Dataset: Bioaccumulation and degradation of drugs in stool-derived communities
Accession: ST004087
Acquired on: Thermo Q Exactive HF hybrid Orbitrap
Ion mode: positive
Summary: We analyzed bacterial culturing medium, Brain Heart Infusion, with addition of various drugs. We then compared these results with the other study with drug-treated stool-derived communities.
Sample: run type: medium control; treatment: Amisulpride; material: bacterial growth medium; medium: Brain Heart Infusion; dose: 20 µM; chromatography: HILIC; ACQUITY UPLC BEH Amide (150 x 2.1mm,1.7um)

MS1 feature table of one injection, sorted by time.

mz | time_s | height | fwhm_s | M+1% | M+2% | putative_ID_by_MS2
118.0865 | 80 | 7.2e6 | 9 | - | - |
167.1180 | 80 | 5.9e6 | 8 | - | - | C9H15N2O+
79.0217 | 81 | 3.6e7 | 5 | - | - |
196.1697 | 82 | 1.9e7 | 107 | - | - | C12H22NO+
132.1021 | 83 | 1.2e7 | 10 | - | - |
118.0865 | 83 | 8.4e6 | 7 | 6 | - |
386.1747 | 83 | 9.7e6 | 7 | 18 | 4 | Amisulpride N-Oxide, C17H27N3O5S [M+H]+
135.0918 | 83 | 8.0e6 | 7 | 9 | - | C8H11N2+
427.2554 | 83 | 6.6e6 | 8 | 22 | 4 | C20H35N4O6+
227.1027 | 84 | 2.4e7 | 5 | 11 | - |
234.0850 | 85 | 6.1e6 | 7 | 11 | - | C9H13N3NaO3+
158.0813 | 86 | 3.1e7 | 7 | 7 | 1 | C7H12NO3+
79.0217 | 86 | 2.7e7 | 2 | - | - |
212.1031 | 87 | 6.5e7 | 8 | 10 | - | C9H14N3O3+
124.0871 | 90 | 1.1e7 | 10 | - | - | C6H10N3+
79.0217 | 90 | 2.9e7 | 9 | - | - |
88.1125 | 91 | 1.1e7 | 7 | - | - | C5H14N+
184.0639 | 92 | 3.2e7 | 8 | 5 | 4 | C5H14NO4S+
245.0956 | 93 | 3.4e7 | 8 | 10 | 4 | C10H17N2O3S+
136.0618 | 94 | 2.1e7 | 1 | - | - | C5H6N5+
88.1125 | 94 | 1.5e7 | 5 | 6 | - | C5H14N+
124.0871 | 94 | 1.3e7 | 4 | 7 | - | C6H10N3+
132.1021 | 94 | 1.2e7 | 11 | - | - |
118.0865 | 94 | 5.8e6 | 12 | - | - |
109.0763 | 94 | 1.9e7 | 14 | 7 | - | C6H9N2+
226.1187 | 94 | 1.3e7 | 7 | 11 | - | C10H16N3O3+
137.0652 | 97 | 1.8e7 | 2 | - | - |
328.1868 | 97 | 1.1e7 | 5 | 17 | - | C15H26N3O5+
243.1341 | 98 | 6.0e7 | 5 | 11 | - |
485.2609 | 98 | 8.2e6 | 4 | 26 | - |
137.0589 | 98 | 6.8e6 | 5 | 8 | - |
136.0618 | 99 | 3.8e8 | 5 | 5 | - | C5H6N5+
378.1886 | 99 | 1.0e7 | 4 | 16 | - |
79.0217 | 99 | 2.8e7 | 2 | - | - |
163.1329 | 99 | 6.4e6 | 99 | - | - |
105.0702 | 99 | 3.1e7 | 7 | 9 | - | C8H9+
122.0966 | 99 | 2.7e7 | 5 | 9 | - | C8H12N+
194.1653 | 99 | 8.6e6 | 5 | 13 | - | C11H20N3+
153.1023 | 99 | 7.3e6 | 7 | 9 | - | C8H13N2O+
219.0799 | 100 | 1.5e7 | 4 | 9 | 4 | C8H15N2O3S+
272.1004 | 100 | 1.3e7 | 3 | 12 | - |
102.1280 | 101 | 1.3e7 | 3 | - | - | C6H16N+
206.1024 | 101 | 1.2e7 | 6 | - | - | C8H16NO5+
137.0458 | 101 | 1.9e8 | 2 | 5 | - |
114.0663 | 102 | 6.0e6 | 1 | - | - | C4H8N3O+
164.0819 | 103 | 3.2e7 | 4 | 9 | - | C8H10N3O+
404.1427 | 103 | 3.1e7 | 3 | 16 | 2 |
200.1030 | 103 | 1.1e7 | 4 | 9 | - | C8H14N3O3+
268.1040 | 103 | 5.3e8 | 5 | 11 | 1 |
95.0607 | 103 | 8.4e6 | 2 | - | - | C5H7N2+
67.0252 | 103 | 6.2e6 | 5 | - | - |
183.0765 | 103 | 6.1e6 | 4 | - | - |
74.0969 | 103 | 6.0e6 | 5 | - | - |
250.1048 | 103 | 1.1e7 | 2 | 11 | - |
269.1015 | 103 | 5.2e6 | 5 | - | - |
223.1441 | 104 | 6.3e6 | 3 | 8 | - | C12H19N2O2+
228.1222 | 105 | 5.8e6 | 3 | - | - |
114.0663 | 105 | 1.3e9 | 2 | 0 | - | C4H8N3O+
95.0607 | 105 | 1.7e7 | 3 | 6 | - | C5H7N2+
227.1251 | 105 | 3.0e8 | 3 | 9 | 1 | C8H15N6O2+
115.0698 | 105 | 6.0e7 | 3 | 2 | - |
115.0635 | 105 | 1.4e7 | 3 | 5 | - |
84.0812 | 105 | 8.5e6 | 4 | - | - | C5H10N+
117.0853 | 105 | 7.7e6 | 3 | - | - |
129.1024 | 106 | 1.3e7 | 4 | - | - | C6H13N2O+
99.0920 | 106 | 5.8e6 | 4 | - | - | C5H11N2+
172.1193 | 106 | 7.4e6 | 3 | - | - | C6H14N5O+
102.1281 | 107 | 1.7e7 | 13 | - | - | C6H16N+
86.0968 | 107 | 1.1e7 | 5 | - | - | C5H12N+
88.1125 | 107 | 7.7e6 | 11 | - | - |
84.0812 | 107 | 1.0e7 | 4 | - | - | C5H10N+
104.1072 | 108 | 2.2e9 | 2 | - | - | C5H14NO [M]+
214.0897 | 108 | 3.7e7 | 77 | - | - |
104.1073 | 109 | 2.6e9 | 2 | 0 | - | C5H14NO [M]+
105.1106 | 109 | 1.5e8 | 4 | 2 | - |
113.1638 | 109 | 1.5e7 | 4 | 5 | - |
79.0217 | 109 | 1.0e7 | 2 | - | - |
167.0928 | 109 | 9.4e6 | 4 | 8 | - |
167.1180 | 110 | 4.8e6 | 5 | 10 | - |
124.0871 | 110 | 1.1e7 | 12 | - | - | C6H10N3+
139.0867 | 110 | 5.3e6 | 6 | - | - | C7H11N2O+
140.0819 | 111 | 5.6e6 | 1 | 9 | - |
409.2448 | 111 | 5.6e6 | 4 | 24 | - | C20H33N4O5+
88.1125 | 112 | 9.9e6 | 3 | 7 | - |
156.0769 | 112 | 4.9e6 | 3 | 5 | - | C6H10N3O2+
140.0820 | 112 | 8.8e6 | 2 | 6 | - |
211.1191 | 112 | 7.5e6 | 3 | 8 | - | C9H15N4O2+
194.1654 | 112 | 1.7e7 | 4 | 12 | - | C11H20N3+
79.0217 | 113 | 1.5e7 | 16 | 3 | - |
124.0871 | 113 | 1.4e7 | 3 | - | - | C6H10N3+
166.0725 | 114 | 1.6e7 | 2 | 7 | - |
277.1185 | 114 | 1.3e7 | 3 | 13 | - |
358.2703 | 114 | 9.4e6 | 3 | 21 | - |
314.1712 | 114 | 9.1e6 | 3 | 13 | - | C14H24N3O5+
602.2647 | 114 | 7.1e6 | 7 | 34 | - | C29H40N5O7S+
340.1870 | 114 | 6.3e6 | 6 | 17 | - |
154.0724 | 114 | 1.4e7 | 3 | 6 | - | C5H7N5O [M+H]+
88.0761 | 114 | 5.4e6 | 3 | 5 | - |
85.1326 | 115 | 3.0e7 | 1 | 3 | - |
292.1294 | 115 | 1.1e7 | 3 | 16 | - | C14H18N3O4+
